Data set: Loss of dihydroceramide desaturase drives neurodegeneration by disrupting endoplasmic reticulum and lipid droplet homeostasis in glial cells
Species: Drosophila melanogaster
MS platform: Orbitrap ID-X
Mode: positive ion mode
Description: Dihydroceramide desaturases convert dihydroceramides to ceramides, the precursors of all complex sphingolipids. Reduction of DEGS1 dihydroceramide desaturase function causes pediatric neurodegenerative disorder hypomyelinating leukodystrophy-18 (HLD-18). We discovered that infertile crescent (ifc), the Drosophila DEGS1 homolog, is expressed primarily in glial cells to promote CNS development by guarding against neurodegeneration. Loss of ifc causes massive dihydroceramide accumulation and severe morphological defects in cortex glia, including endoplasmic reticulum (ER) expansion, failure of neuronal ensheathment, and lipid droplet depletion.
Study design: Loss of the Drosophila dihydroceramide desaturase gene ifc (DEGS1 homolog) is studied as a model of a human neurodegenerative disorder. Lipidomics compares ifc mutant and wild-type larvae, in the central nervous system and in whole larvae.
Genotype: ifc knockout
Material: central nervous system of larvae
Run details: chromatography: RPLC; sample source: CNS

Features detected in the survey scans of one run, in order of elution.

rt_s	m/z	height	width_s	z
642	1036.771	1.1e5	7	-
645	866.599	4.1e4	5	1
647	505.390	1.4e5	7	2
648	992.745	1.4e5	7	1
653	362.298	1.4e5	9	2
654	483.377	8.1e4	6	2
655	723.588	3.1e5	9	1
655	948.719	1.6e5	6	1
655	759.565	5.7e4	7	1
658	910.625	2.5e5	7	1
660	434.846	1.5e5	220	-
661	822.573	4.1e4	5	1
662	904.693	1.8e5	7	1
664	458.420	4.3e4	7	-
667	632.792	1.1e5	185	-
669	860.667	1.9e5	7	-
670	861.670	9.5e4	7	1
671	866.599	1.9e5	6	1
672	590.445	4.1e4	6	-
676	816.641	1.7e5	7	1
679	896.645	3.9e4	5	1
680	780.481	2.4e5	7	1
685	772.614	1.5e5	7	1
686	253.239	1.4e5	16	1
686	822.572	1.1e5	6	1
686	208.181	4.1e4	19	-
689	616.478	5.8e4	6	1
690	225.207	2.3e5	20	-
691	568.427	1.4e5	7	1
693	728.588	1.2e5	7	1
695	836.755	5.4e4	184	-
695	852.619	4.1e4	5	1
696	822.513	5.7e4	6	1
698	756.504	4.3e4	6	1
698	784.536	4.7e4	6	1
698	826.583	4.2e4	6	1
700	512.467	7.6e4	8	1
700	978.666	1.6e5	5	1
701	950.635	2.2e5	5	1
701	596.223	5.4e4	5	1
702	568.192	1.9e5	6	1
702	778.546	6.0e4	10	1
702	684.562	1.1e5	6	1
702	568.427	9.6e4	7	1
702	676.756	6.5e4	195	-
708	650.476	6.4e4	7	1
709	362.298	5.7e4	7	2
709	723.588	2.1e5	9	1
709	584.452	1.4e5	7	1
711	640.536	7.4e4	7	1
711	808.593	4.1e4	6	1
712	654.774	8.4e4	191	-
713	638.809	1.2e5	206	-
713	255.945	1.1e5	237	-
713	541.806	5.5e4	220	-
713	978.666	4.0e4	4	1
713	874.702	3.9e4	171	-
714	277.927	5.6e4	234	-
715	643.293	1.3e5	5	1
715	679.364	1.2e5	5	1
715	831.502	8.8e4	6	-
715	571.472	7.5e4	6	-
715	736.447	5.7e4	6	1
715	665.348	1.7e5	5	-
715	853.484	7.1e4	6	1
716	849.532	1.7e5	6	1
716	832.505	6.8e4	8	-
716	876.560	5.6e4	5	1
716	731.395	5.6e4	6	1
716	623.317	4.4e4	6	-
720	660.791	6.9e4	204	-
722	596.510	5.7e4	7	1
723	339.345	7.6e4	12	1
726	778.463	4.6e4	6	1
727	304.300	7.5e4	623	-
729	412.873	4.2e4	209	-
729	676.491	1.8e5	16	1
729	456.828	9.3e4	220	-
731	440.863	2.6e5	227	1
732	462.845	1.3e5	224	-
734	282.906	6.3e4	234	-
740	798.513	1.1e5	6	1
740	874.544	7.1e4	5	1
740	781.486	4.2e4	6	1
740	538.145	5.6e4	6	1
740	521.118	4.6e4	6	3
747	722.552	4.0e4	15	-
747	456.837	4.7e4	206	-
751	607.481	2.4e5	6	1
752	706.465	6.9e4	7	1
754	676.491	1.1e5	9	1
758	702.507	3.2e5	8	1
758	807.502	2.3e5	6	1
758	829.484	1.5e5	7	1
758	852.559	1.4e5	6	1
758	851.465	5.9e4	5	1
758	253.239	5.8e4	13	-
758	1027.429	4.1e4	6	-
758	547.472	2.6e5	6	1
759	729.224	2.0e5	6	1
